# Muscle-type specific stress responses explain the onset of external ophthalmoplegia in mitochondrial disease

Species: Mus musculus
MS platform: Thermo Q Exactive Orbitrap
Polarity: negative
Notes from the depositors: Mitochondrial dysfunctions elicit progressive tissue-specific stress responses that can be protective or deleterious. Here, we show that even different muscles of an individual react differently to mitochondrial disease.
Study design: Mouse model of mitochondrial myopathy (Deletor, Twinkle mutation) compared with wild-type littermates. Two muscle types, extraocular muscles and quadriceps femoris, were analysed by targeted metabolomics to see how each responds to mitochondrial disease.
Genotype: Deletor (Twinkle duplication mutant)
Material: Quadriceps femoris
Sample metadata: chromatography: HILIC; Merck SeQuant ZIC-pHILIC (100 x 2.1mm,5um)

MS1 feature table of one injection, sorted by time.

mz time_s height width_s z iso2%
579.119 428 3.5e5 9 - -
191.020 429 2.9e6 48 - -
59.014 429 2.9e6 14 - -
438.107 429 3.6e5 7 - -
163.061 430 1.3e6 20 - -
150.040 432 6.3e5 12 - -
179.056 432 2.8e5 6 - -
389.012 433 5.5e5 16 - -
162.077 433 3.0e5 20 - -
410.994 433 2.4e5 9 - -
129.019 434 1.7e6 16 - -
61.000 434 1.2e6 7 - -
91.040 434 1.0e6 47 - -
94.981 434 7.0e5 76 - -
84.009 437 9.1e5 69 - -
61.006 438 8.5e6 12 - -
204.913 438 1.5e6 27 - -
188.939 438 4.3e5 20 - -
161.958 438 3.9e5 16 - -
169.098 438 2.7e5 8 - -
157.124 440 5.8e5 33 - -
143.108 440 3.4e5 50 - -
162.960 440 2.8e5 8 - -
75.009 441 2.9e6 12 - -
114.056 442 2.7e5 9 - -
56.996 444 1.5e6 13 - -
155.046 444 3.8e5 12 - -
60.980 445 8.0e6 10 - -
60.990 445 2.8e6 12 - -
200.942 445 5.0e5 36 - -
128.036 447 4.1e5 58 - -
61.005 448 8.3e6 5 - -
182.931 448 1.6e6 56 - -
225.065 448 7.4e5 16 - -
289.140 448 5.1e5 29 - -
97.984 448 2.5e5 13 - -
61.006 449 8.5e6 8 - -
241.039 449 1.3e6 14 - -
136.040 449 6.1e5 10 - -
137.036 450 1.1e6 10 - -
260.879 450 3.0e5 30 - -
203.083 451 7.2e6 14 1 -
138.942 451 1.2e6 56 - -
180.034 451 3.9e5 14 - -
221.020 452 5.9e5 12 - -
115.040 452 3.1e5 6 - -
236.994 455 9.5e5 10 - -
59.014 456 2.7e6 13 - -
101.061 456 3.8e5 68 - -
274.081 456 3.2e5 14 - -
139.976 457 4.5e6 23 - -
56.996 458 1.1e6 7 - -
222.098 459 1.8e6 16 - -
164.065 459 3.4e5 12 - -
116.960 461 4.7e6 22 - -
163.061 463 5.4e6 13 - -
282.888 465 3.7e5 40 - -
139.976 466 6.4e6 12 - -
89.028 466 5.3e5 6 - -
62.013 466 4.6e5 171 - -
89.048 466 3.8e5 7 - -
60.022 466 3.7e5 6 - -
61.006 468 8.4e6 6 - -
171.066 468 4.9e5 9 - -
101.025 468 2.5e5 13 - -
59.014 469 2.9e6 7 - -
166.054 470 1.3e6 12 - -
173.008 470 5.5e5 11 - -
175.073 470 5.0e5 18 - -
150.018 470 3.9e5 8 - -
227.202 470 2.9e5 23 - -
280.034 471 5.5e5 12 - -
244.948 471 5.4e5 11 - -
60.980 472 3.5e6 6 - -
115.004 472 3.5e6 20 - -
242.078 472 2.7e6 13 - -
188.982 472 1.7e6 11 - -
250.982 472 7.7e5 11 - -
228.974 472 3.9e5 8 - -
146.082 472 3.9e5 8 - -
61.006 474 8.2e6 4 - -
152.030 474 9.9e5 12 - -
288.938 474 3.2e5 8 - -
326.894 474 2.4e5 8 - -
139.976 475 7.1e6 7 - -
71.014 475 9.9e5 21 - -
59.997 475 3.9e5 8 - -
116.072 477 2.7e6 5 - -
152.996 477 7.1e5 11 - -
60.980 478 7.9e6 6 - -
95.986 478 4.7e6 27 - -
220.887 478 2.3e6 42 - -
118.958 478 6.2e5 12 - -
115.040 478 2.1e5 6 - -
187.098 481 1.8e6 11 - -
121.030 481 1.1e6 35 - -
102.057 481 2.5e5 30 - -
93.046 483 5.3e5 11 - -
118.958 484 1.1e6 11 - -
243.062 484 8.1e5 13 - -
222.098 485 6.7e5 15 - -
60.021 485 4.6e5 69 - -
276.854 486 4.4e5 48 - -
222.885 486 2.8e5 15 - -
89.028 488 4.5e5 27 - -
182.049 488 3.7e5 6 - -
59.014 489 3.1e6 16 - -
105.020 489 1.9e6 14 - -
237.125 489 3.5e5 28 - -
233.078 490 2.4e6 12 - -
85.030 490 3.9e5 47 - -
179.056 490 3.9e5 16 - -
271.034 491 6.9e5 12 - -
128.072 491 5.7e5 5 - -
61.007 491 4.6e5 6 - -
115.976 491 2.2e5 13 - -
143.046 492 1.2e6 13 - -
237.865 492 4.4e5 16 - -
262.904 492 2.2e5 8 - -
60.981 493 5.0e6 5 - -
61.005 495 8.1e6 6 - -
59.014 497 2.7e6 6 - -
143.108 497 2.6e5 9 - -
320.844 498 6.2e5 30 - -
95.986 499 7.7e6 21 - -
61.006 499 7.2e6 5 - -
61.006 500 8.3e6 15 - -
420.800 502 3.5e5 34 - -
61.005 503 6.7e6 5 - -
59.985 503 4.1e5 82 - -
60.999 504 1.2e6 10 - -
121.030 504 1.0e6 26 - -
168.078 504 5.3e5 13 - -
59.014 505 2.7e6 17 - -
238.865 505 3.2e5 28 - -
114.056 506 5.9e6 5 - -
198.910 506 3.7e5 13 - -
262.904 507 3.0e5 15 - -
351.925 509 5.5e5 10 - -
89.027 509 3.8e5 6 - -
151.061 510 1.2e6 6 - -
391.572 511 6.3e5 8 - -
389.881 511 6.2e5 8 - -
451.881 511 4.5e5 6 - -
256.870 511 4.3e5 19 - -
135.030 512 1.9e6 17 - -
89.047 512 3.8e5 51 - -
89.003 512 3.5e5 20 - -
172.926 512 2.7e5 9 - -
151.061 514 1.4e6 8 - -
237.865 514 5.3e5 41 - -
298.862 517 4.0e6 66 - -
61.006 517 3.5e6 5 - -
498.774 517 9.8e5 48 - -
154.916 518 3.9e6 62 - -
476.728 518 5.6e5 34 - -
430.740 518 5.4e5 37 - -
242.895 518 5.0e5 48 - -
177.932 519 1.2e6 71 - -
78.919 519 7.3e5 13 - -
293.046 519 5.3e5 14 - -
117.963 520 4.7e5 37 - -
115.976 520 4.5e5 24 - -
61.006 521 8.2e6 7 - -
338.816 521 1.9e6 52 - -
586.097 521 1.7e6 10 1 -
536.730 521 1.5e6 41 - -
119.002 521 1.2e6 44 - -
300.860 521 1.0e6 66 - -
183.966 521 8.5e5 37 - -
294.826 521 8.0e5 44 - -
538.728 521 7.1e5 49 - -
80.917 521 5.6e5 14 - -
168.007 521 4.8e5 35 - -
576.685 521 4.1e5 7 - -
60.980 522 8.3e6 14 - -
238.859 522 3.9e6 67 - -
292.544 522 2.4e6 9 - -
200.904 522 2.1e6 74 - -
636.689 522 8.4e5 39 - -
624.054 522 6.3e5 8 - -
188.981 522 5.9e5 33 - -
500.772 522 4.7e5 31 - -
134.047 522 4.6e5 7 - -
162.948 524 1.3e6 60 - -
512.685 524 6.0e5 37 - -
227.202 524 3.8e5 22 - -
218.914 524 3.6e5 35 - -
262.904 524 3.2e5 41 - -
112.052 525 1.1e6 86 - -
317.979 525 8.3e5 12 - -
698.690 525 4.5e5 27 - -
275.987 525 3.7e5 7 - -
118.964 525 2.6e5 33 - -
59.014 526 2.6e6 8 - -
260.906 526 1.8e6 77 - -
574.687 526 7.2e5 36 - -
638.687 526 4.9e5 34 - -
61.006 527 8.3e6 9 - -
218.023 527 5.5e6 13 1 -
